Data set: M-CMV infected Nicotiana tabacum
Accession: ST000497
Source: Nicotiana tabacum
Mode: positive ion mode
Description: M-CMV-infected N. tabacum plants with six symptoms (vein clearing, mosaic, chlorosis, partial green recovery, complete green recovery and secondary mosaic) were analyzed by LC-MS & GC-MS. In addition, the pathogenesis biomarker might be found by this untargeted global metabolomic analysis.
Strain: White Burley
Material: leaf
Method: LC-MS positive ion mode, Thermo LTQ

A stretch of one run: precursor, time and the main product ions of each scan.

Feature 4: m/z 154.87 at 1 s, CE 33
94.90: 39, 109.02: 90, 110.09: 100, 121.78: 38, 122.90: 53, 126.01: 36, 126.82: 41, 135.92: 440, 136.88: 999, 138.05: 48, 154.95: 64

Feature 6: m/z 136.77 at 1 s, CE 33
118.80: 999, 136.92: 30

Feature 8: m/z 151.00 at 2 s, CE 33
107.00: 34, 122.02: 75, 123.00: 481, 132.12: 259, 132.84: 999, 150.96: 209

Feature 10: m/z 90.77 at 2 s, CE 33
61.79: 55, 71.95: 22, 72.93: 61, 90.98: 999

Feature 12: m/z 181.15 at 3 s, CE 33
132.07: 36, 132.99: 627, 133.93: 999, 135.00: 294, 162.00: 64, 162.93: 273, 164.08: 41

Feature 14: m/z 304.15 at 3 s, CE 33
198.98: 243, 285.57: 43, 286.41: 335, 287.03: 999

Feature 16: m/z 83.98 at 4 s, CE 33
82.99: 43, 83.83: 999

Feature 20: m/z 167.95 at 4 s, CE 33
83.92: 95, 84.96: 40, 120.87: 409, 122.06: 151, 122.92: 110, 125.00: 35, 131.01: 39, 131.96: 37, 135.03: 112, 139.01: 166, 140.12: 295, 148.92: 425, 149.89: 999, 151.03: 797

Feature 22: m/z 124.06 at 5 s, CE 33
67.89: 87, 106.21: 89, 106.95: 999, 123.94: 658

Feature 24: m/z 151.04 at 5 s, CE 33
88.89: 47, 105.06: 35, 106.99: 70, 109.06: 50, 122.03: 143, 122.96: 999, 124.08: 170, 131.08: 52, 131.80: 531, 132.91: 579, 133.89: 49, 151.05: 361

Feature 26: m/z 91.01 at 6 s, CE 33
61.83: 34, 72.92: 110, 73.84: 45, 90.86: 999

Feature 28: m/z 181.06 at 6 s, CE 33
132.06: 36, 133.01: 639, 134.00: 999, 135.06: 261, 161.89: 68, 162.91: 349, 164.09: 36

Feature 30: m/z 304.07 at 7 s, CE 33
199.09: 158, 286.83: 999

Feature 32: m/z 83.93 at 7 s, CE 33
54.91: 1, 83.84: 999

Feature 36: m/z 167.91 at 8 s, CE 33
83.82: 72, 84.95: 34, 120.83: 310, 121.93: 133, 122.93: 79, 134.94: 108, 139.06: 109, 140.05: 178, 149.04: 461, 149.94: 999, 151.17: 434, 167.87: 30

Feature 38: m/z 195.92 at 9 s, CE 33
132.96: 48, 133.94: 59, 135.02: 46, 149.03: 51, 150.06: 43, 150.99: 74, 151.94: 47, 152.95: 58, 162.96: 999, 164.05: 764, 167.16: 84, 177.10: 594, 177.97: 727, 178.91: 266

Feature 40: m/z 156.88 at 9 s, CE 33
82.89: 47, 83.92: 125, 97.00: 71, 109.88: 48, 111.05: 98, 114.00: 76, 121.04: 65, 124.95: 44, 127.97: 61, 129.05: 65, 138.10: 351, 138.93: 999, 140.04: 51, 157.04: 162

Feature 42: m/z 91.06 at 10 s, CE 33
61.87: 31, 72.90: 77, 73.89: 31, 90.88: 999

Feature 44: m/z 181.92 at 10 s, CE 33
132.90: 485, 133.97: 999, 135.01: 408, 135.93: 46, 161.98: 36, 163.12: 79, 163.91: 268

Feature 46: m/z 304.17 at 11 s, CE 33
199.14: 215, 286.31: 344, 286.95: 999

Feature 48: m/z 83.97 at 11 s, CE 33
82.99: 31, 83.86: 999

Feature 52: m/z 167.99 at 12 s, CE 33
83.92: 50, 84.98: 39, 121.03: 200, 122.10: 130, 123.04: 70, 134.88: 70, 138.87: 106, 140.02: 139, 148.90: 300, 149.95: 999, 150.96: 465

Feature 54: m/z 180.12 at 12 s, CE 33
122.89: 32, 131.90: 83, 133.00: 771, 133.96: 999, 134.92: 210, 146.89: 59, 151.00: 71, 152.00: 34, 161.05: 141, 162.10: 299, 163.02: 835, 179.98: 42

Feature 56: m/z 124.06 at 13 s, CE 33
67.91: 81, 106.85: 999, 123.92: 520

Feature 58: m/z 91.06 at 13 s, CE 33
72.17: 29, 72.92: 112, 73.94: 44, 90.88: 999

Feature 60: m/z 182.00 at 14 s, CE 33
133.01: 507, 134.03: 999, 135.07: 404, 136.07: 52, 161.93: 32, 163.12: 70, 163.89: 249, 164.98: 39

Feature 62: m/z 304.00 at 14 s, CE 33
199.03: 190, 285.43: 34, 286.86: 999

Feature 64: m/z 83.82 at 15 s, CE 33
83.85: 999

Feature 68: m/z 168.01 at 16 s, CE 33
83.78: 61, 84.93: 39, 120.91: 216, 122.03: 134, 122.95: 46, 131.98: 30, 134.95: 61, 139.02: 114, 140.11: 158, 148.84: 250, 149.86: 999, 150.98: 508

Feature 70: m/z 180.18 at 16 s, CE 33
122.99: 44, 132.14: 91, 133.06: 755, 134.02: 999, 135.12: 247, 147.00: 36, 150.90: 50, 160.93: 90, 161.97: 181, 162.97: 808
